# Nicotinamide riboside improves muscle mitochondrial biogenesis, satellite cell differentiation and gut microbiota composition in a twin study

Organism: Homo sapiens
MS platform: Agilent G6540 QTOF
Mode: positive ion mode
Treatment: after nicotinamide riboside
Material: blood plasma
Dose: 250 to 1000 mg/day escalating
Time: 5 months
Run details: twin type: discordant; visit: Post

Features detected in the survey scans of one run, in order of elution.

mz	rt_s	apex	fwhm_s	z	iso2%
227.175	552	5.3e2	20	-	-
279.159	552	3.9e2	7	-	-
243.287	552	3.8e2	12	-	-
384.404	552	6.0e2	10	-	-
556.441	552	4.9e2	35	-	-
275.933	552	3.9e2	7	-	-
114.091	553	4.8e2	15	-	-
139.051	553	3.8e2	4	-	-
239.083	554	5.1e2	9	-	-
172.955	554	5.4e2	11	-	-
675.675	554	4.7e2	62	-	-
419.315	554	4.2e2	6	-	-
111.091	554	4.0e2	11	-	-
229.197	555	4.3e2	9	-	-
157.169	555	3.8e2	21	-	-
272.233	556	4.8e2	15	-	-
527.434	556	4.7e2	18	-	-
279.157	557	5.5e2	4	-	-
540.447	557	4.7e2	34	-	-
199.139	557	6.2e2	13	-	-
614.484	557	5.0e2	35	-	-
239.148	557	4.8e2	5	-	-
193.972	558	4.2e2	12	-	-
225.132	559	6.3e2	37	-	-
90.935	559	4.8e2	10	-	-
157.134	559	4.5e2	24	-	-
203.066	559	5.7e2	5	-	-
924.014	559	4.6e2	67	-	-
255.944	559	3.9e2	8	-	-
316.321	560	5.4e2	55	-	-
112.040	560	4.8e2	15	-	-
273.254	560	4.4e2	14	-	-
398.374	560	3.8e2	12	-	-
208.133	560	7.2e2	34	-	-
143.118	560	6.3e2	10	-	-
393.290	560	6.1e2	19	-	-
312.360	560	5.9e2	5	-	-
288.290	561	1.1e3	30	-	-
364.339	561	5.1e2	10	-	-
435.319	562	6.8e2	4	-	-
114.065	562	5.3e2	2	-	-
413.266	562	4.7e2	26	-	-
350.325	562	6.6e2	20	-	-
279.161	562	5.1e2	5	-	-
395.171	562	4.1e2	5	-	-
165.112	563	5.1e2	4	-	-
565.567	563	5.1e2	80	-	-
380.338	563	4.1e2	6	-	-
210.160	563	3.9e2	7	-	-
152.946	564	4.7e2	14	-	-
158.963	564	4.3e2	5	-	-
419.315	564	4.3e2	11	-	-
195.185	564	4.0e2	10	-	-
428.337	565	5.9e2	10	-	-
243.288	565	4.5e2	29	-	-
226.179	565	4.4e2	8	-	-
150.112	566	4.1e2	3	-	-
384.347	567	7.7e2	9	-	-
145.985	568	6.3e2	11	-	-
227.175	568	5.1e2	12	-	-
424.360	568	5.0e2	6	-	-
162.127	568	4.6e2	10	-	-
382.379	569	1.2e3	38	-	-
408.368	569	4.3e2	20	-	-
152.118	570	1.1e3	6	-	-
136.931	570	5.2e2	9	-	-
139.049	570	4.5e2	6	-	-
203.063	570	4.5e2	9	-	-
237.233	571	5.7e2	27	-	-
218.986	572	5.8e2	13	-	-
295.210	572	3.8e2	7	-	-
235.092	573	5.6e2	17	-	-
364.340	573	5.4e2	6	-	-
145.075	574	7.5e2	8	-	-
336.327	574	5.9e2	6	-	-
284.295	574	5.2e2	20	-	-
413.266	574	4.9e2	11	-	-
226.181	574	4.8e2	7	-	-
209.137	574	4.0e2	12	-	-
150.112	574	3.8e2	8	-	-
104.071	575	1.2e3	8	-	-
419.317	575	5.1e2	7	-	-
325.203	575	4.8e2	5	-	-
129.102	576	6.4e2	18	-	-
227.174	576	5.4e2	9	-	-
239.083	576	4.7e2	5	-	-
139.050	576	4.4e2	4	-	-
229.199	577	5.7e2	8	-	-
193.931	577	4.5e2	6	-	-
103.051	577	5.3e2	6	-	-
276.196	579	8.7e2	34	-	-
123.085	579	7.2e2	29	-	-
924.012	579	5.9e2	21	-	-
145.985	581	6.4e2	7	-	-
384.399	581	5.0e2	6	-	-
350.326	581	6.1e2	22	-	-
380.336	583	5.1e2	12	-	-
152.947	583	4.2e2	8	-	-
310.311	584	6.7e2	13	-	-
340.350	584	4.3e2	7	-	-
226.160	584	7.1e2	7	-	-
675.673	584	5.4e2	9	-	-
369.383	584	4.6e2	6	-	-
316.323	585	6.2e2	10	-	-
214.180	585	4.3e2	7	-	-
90.935	585	4.3e2	5	-	-
84.959	585	4.2e2	4	-	-
137.071	587	5.4e2	41	-	-
358.368	588	4.4e2	13	-	-
482.407	589	7.6e2	8	-	-
124.039	589	4.3e2	12	-	-
225.131	590	7.3e2	29	-	-
584.470	590	3.9e2	9	-	-
924.003	590	4.7e2	4	-	-
157.134	590	4.6e2	13	-	-
193.142	591	8.0e2	34	-	-
279.159	591	6.1e2	8	-	-
369.385	592	4.6e2	12	-	-
199.130	592	7.1e2	17	-	-
452.392	592	4.8e2	30	-	-
272.229	592	4.6e2	14	-	-
538.537	592	4.2e2	12	-	-
570.458	593	6.4e2	4	-	-
393.290	593	5.2e2	21	-	-
924.014	593	4.9e2	10	-	-
229.199	594	7.4e2	7	-	-
157.169	594	3.9e2	16	-	-
143.117	595	5.4e2	27	-	-
212.144	595	5.6e2	9	-	-
340.350	595	4.9e2	4	-	-
165.112	596	8.3e2	11	-	-
195.185	596	5.7e2	23	-	-
211.088	596	5.4e2	4	-	-
300.217	596	4.5e2	5	-	-
141.958	596	1.1e3	27	-	-
239.150	597	6.5e2	6	-	-
235.001	597	5.6e2	12	-	-
235.093	597	4.2e2	13	-	-
419.315	598	4.0e2	6	-	-
196.123	598	5.1e2	10	-	-
199.140	598	4.9e2	6	-	-
146.080	598	4.6e2	12	-	-
364.335	599	4.9e2	4	-	-
398.370	599	4.4e2	9	-	-
243.287	599	4.3e2	7	-	-
322.286	599	4.7e2	29	-	-
209.137	601	5.6e2	7	-	-
218.982	601	4.4e2	9	-	-
226.176	601	4.2e2	4	-	-
239.149	603	6.2e2	5	-	-
309.226	603	5.5e2	16	-	-
147.054	603	4.1e2	5	-	-
90.935	603	5.7e2	15	-	-
239.083	604	4.8e2	9	-	-
208.136	604	5.4e2	5	-	-
422.328	604	5.2e2	9	-	-
129.102	605	9.3e2	3	-	-
225.132	605	6.8e2	15	-	-
218.985	605	5.1e2	17	-	-
325.205	605	4.0e2	5	-	-
336.324	606	7.8e2	32	-	-
272.233	606	4.7e2	2	-	-
428.336	607	8.5e2	4	-	-
135.055	607	4.7e2	9	-	-
281.197	607	3.9e2	2	-	-
372.348	607	3.9e2	6	-	-
214.182	607	3.9e2	4	-	-
226.181	608	5.3e2	6	-	-
395.167	609	5.3e2	13	-	-
380.337	609	4.9e2	5	-	-
227.173	609	4.6e2	7	-	-
340.348	610	4.8e2	6	-	-
393.291	611	6.2e2	15	-	-
182.138	611	3.9e2	7	-	-
708.507	612	6.9e2	15	-	-
123.085	612	6.8e2	17	-	-
279.161	612	6.4e2	10	-	-
146.082	612	5.3e2	13	-	-
273.255	612	4.4e2	13	-	-
139.123	613	1.1e3	3	-	-
111.055	613	6.1e2	43	-	-
281.195	614	6.1e2	10	-	-
119.089	615	1.3e3	55	-	-
172.956	615	6.5e2	5	-	-
203.064	615	6.2e2	7	-	-
193.930	615	5.0e2	9	-	-
364.340	615	3.9e2	7	-	-
123.088	616	6.3e2	9	-	-
179.128	617	7.3e2	11	-	-
196.123	617	4.6e2	6	-	-
209.136	618	8.2e2	9	-	-
104.070	618	7.2e2	4	-	-
132.102	618	7.8e2	10	-	-
112.039	618	7.4e2	10	-	-
276.195	618	7.4e2	19	-	-
237.233	618	6.6e2	22	-	-
197.128	619	5.4e2	7	-	-
196.153	619	5.2e2	13	-	-
243.287	619	4.1e2	10	-	-
225.129	620	6.6e2	12	-	-
322.287	620	6.0e2	18	-	-
369.385	620	4.3e2	11	-	-
279.160	621	6.8e2	9	-	-
336.326	622	7.0e2	16	-	-
152.099	622	5.8e2	14	-	-
212.149	623	1.2e3	20	-	-
172.957	623	4.0e2	8	-	-
208.133	623	6.9e2	18	-	-
145.985	623	5.8e2	29	-	-
350.322	623	4.8e2	4	-	-
196.125	624	6.5e2	2	-	-
125.071	624	4.2e2	12	-	-
408.367	624	3.9e2	11	-	-
109.076	625	1.2e3	14	-	-
145.076	625	6.8e2	17	-	-
316.322	625	5.1e2	26	-	-
142.097	625	9.3e2	6	-	-
239.081	625	6.3e2	10	-	-
424.365	625	4.7e2	7	-	-
209.139	626	7.2e2	12	-	-
195.185	627	7.1e2	4	-	-
229.200	627	6.0e2	3	-	-
251.150	627	4.2e2	14	-	-
196.128	628	5.9e2	4	-	-
103.050	628	4.7e2	15	-	-
394.165	629	1.2e3	21	-	-
266.222	629	3.9e2	4	-	-
117.091	629	3.9e2	5	-	-
179.127	630	7.5e2	30	-	-
123.055	630	5.3e2	49	-	-
223.119	631	4.1e2	7	-	-
182.985	631	1.3e3	39	-	-
312.362	631	6.5e2	23	-	-
181.172	631	4.2e2	6	-	-
272.231	631	3.9e2	4	-	-
162.125	632	5.6e2	5	-	-
288.290	632	9.2e2	21	-	-
225.131	632	7.3e2	8	-	-
129.102	633	7.1e2	6	-	-
300.201	633	5.4e2	2	-	-
150.113	634	8.5e2	15	-	-
234.999	634	4.9e2	6	-	-
239.084	634	4.4e2	4	-	-
210.166	634	4.3e2	8	-	-
435.322	634	1.2e3	77	-	-
276.197	634	7.1e2	12	-	-
279.159	634	7.0e2	18	-	-
393.290	634	4.3e2	17	-	-
111.091	634	4.0e2	4	-	-
437.346	635	9.9e2	23	-	-
273.252	635	5.1e2	10	-	-
251.185	636	9.9e2	28	-	-
227.177	636	5.3e2	22	-	-
222.113	636	1.0e3	30	-	-
209.137	636	9.1e2	7	-	-
236.148	636	5.7e2	4	-	-
422.329	636	5.5e2	4	-	-
193.143	637	1.1e3	30	-	-
309.228	637	8.0e2	16	-	-
237.235	637	5.5e2	7	-	-
237.170	637	1.4e3	19	-	-
149.023	637	1.1e3	13	-	-
208.133	637	6.6e2	10	-	-
325.200	637	4.9e2	13	-	-
178.122	637	4.8e2	12	-	-
312.237	637	4.1e2	18	-	-
383.399	638	2.4e3	94	1	-
281.196	638	6.8e2	20	-	-
196.151	638	6.4e2	8	-	-
199.132	638	6.3e2	10	-	-
223.154	639	1.3e3	21	-	-
256.175	639	8.7e2	13	-	-
124.038	639	6.5e2	5	-	-
166.122	639	4.4e2	10	-	-
372.343	639	3.9e2	5	-	-
239.149	639	1.3e3	18	-	-
289.290	639	5.3e2	5	-	-
89.060	639	4.8e2	12	-	-
103.050	639	4.5e2	9	-	-
295.212	640	1.2e3	18	-	-
225.132	640	5.2e2	7	-	-
358.367	640	4.8e2	9	-	-
168.123	640	1.7e3	38	-	-
237.231	640	5.6e2	6	-	-
182.137	640	5.4e2	18	-	-
143.117	640	4.8e2	16	-	-
395.167	640	4.2e2	11	-	-
366.373	640	3.9e2	4	-	-
227.174	641	5.5e2	9	-	-
316.322	641	4.3e2	4	-	-
708.510	642	1.8e3	5	1	18
707.491	642	8.2e2	4	-	-
694.495	642	4.4e2	5	-	-
610.620	642	4.0e2	4	-	-
113.071	642	3.9e2	9	-	-
780.637	642	8.3e2	9	-	-
235.001	642	4.8e2	14	-	-
193.930	642	4.7e2	13	-	-
133.083	642	4.5e2	4	-	-
565.566	643	2.2e3	6	1	-
209.137	643	8.6e2	4	-	-
196.153	643	6.5e2	5	-	-
333.300	643	5.4e2	9	-	-
584.473	643	5.1e2	16	-	-
107.070	643	4.8e2	12	-	-
152.099	643	4.7e2	6	-	-
782.650	643	4.3e2	6	-	-
155.082	643	4.2e2	9	-	-
178.119	644	4.4e2	6	-	-
784.666	644	4.0e2	9	-	-
267.175	644	3.9e2	4	-	-
570.455	645	1.0e3	8	-	-
593.599	645	7.8e2	7	1	-
182.139	645	3.9e2	6	-	-
756.634	645	3.9e2	7	-	-
212.148	646	1.2e3	15	-	-
172.956	648	6.5e2	16	-	-
243.288	648	4.7e2	6	-	-
740.669	648	4.6e2	6	-	-
701.629	648	5.7e2	5	-	-
235.093	648	4.1e2	15	-	-
199.143	648	3.8e2	4	-	-
226.161	649	8.5e2	10	-	-
683.599	650	5.9e2	8	-	-
924.007	650	5.0e2	4	-	-
199.130	650	5.0e2	9	-	-
795.721	650	4.1e2	7	-	-
700.628	651	6.7e2	8	-	-
469.391	651	5.4e2	9	-	-
794.723	651	4.2e2	9	-	-
149.023	651	4.1e2	5	-	-
243.207	651	5.2e2	6	-	-
684.602	651	5.1e2	10	-	-
557.440	651	4.9e2	7	-	-
820.738	651	4.9e2	9	-	-
808.737	651	4.2e2	7	1	-
337.326	651	4.1e2	4	-	-
239.085	652	6.1e2	4	-	-
125.071	652	4.0e2	6	-	-
147.056	653	5.4e2	2	-	-
848.770	653	4.7e2	9	-	-
385.349	653	5.8e2	7	-	-
822.751	653	4.9e2	10	-	-
876.801	654	4.7e2	12	1	-
796.735	654	6.6e2	8	-	-
234.096	655	4.2e2	9	-	-
200.165	655	4.0e2	9	-	-
419.315	656	5.4e2	7	-	-
223.987	656	4.5e2	4	-	-
874.781	656	4.5e2	9	-	-
243.135	656	4.5e2	9	-	-
277.199	656	4.3e2	10	-	-
312.324	656	1.0e3	5	-	-
378.323	656	5.6e2	10	-	-
372.347	656	4.9e2	18	-	-
211.086	656	4.7e2	3	-	-
746.565	656	4.5e2	13	-	-
454.376	657	4.1e2	3	-	-
902.816	658	4.9e2	9	1	-
256.227	658	4.1e2	4	-	-
372.274	659	4.7e2	10	-	-
149.023	659	4.4e2	6	-	-
251.157	659	4.4e2	6	-	-
256.175	659	7.4e2	18	-	-
64.016	659	7.0e2	8	-	-
392.290	659	6.1e2	15	-	-
211.090	661	5.7e2	5	-	-
408.333	661	5.6e2	21	-	-
462.318	661	4.8e2	10	-	-
216.194	661	4.4e2	2	-	-
116.070	661	4.7e2	5	-	-
354.337	662	5.1e2	9	-	-
319.283	662	5.1e2	7	-	-
290.285	662	4.1e2	13	-	-
365.341	662	4.0e2	3	-	-
111.055	662	8.5e2	3	-	-
688.514	662	4.6e2	7	-	-
337.326	663	8.9e2	6	-	-
352.318	663	5.4e2	12	-	-
251.182	663	5.2e2	7	-	-
283.175	663	4.7e2	4	-	-
410.345	663	4.2e2	7	-	-
629.501	663	4.1e2	7	-	-
243.289	664	7.1e2	6	-	-
199.132	664	6.0e2	5	-	-
262.253	664	8.1e2	23	-	-
279.159	664	5.9e2	9	-	-
711.210	664	4.1e2	32	-	-
645.495	664	4.0e2	8	-	-
172.097	665	6.3e2	4	-	-
297.241	665	5.9e2	13	-	-
216.196	665	4.9e2	8	-	-
257.222	665	9.4e2	4	-	-
354.335	665	6.2e2	9	-	-
211.168	665	4.7e2	28	-	-
223.990	665	4.6e2	7	-	-
528.433	666	7.2e2	7	-	-
364.309	666	6.6e2	6	-	-
114.055	666	5.8e2	17	-	-
454.374	666	5.7e2	15	-	-
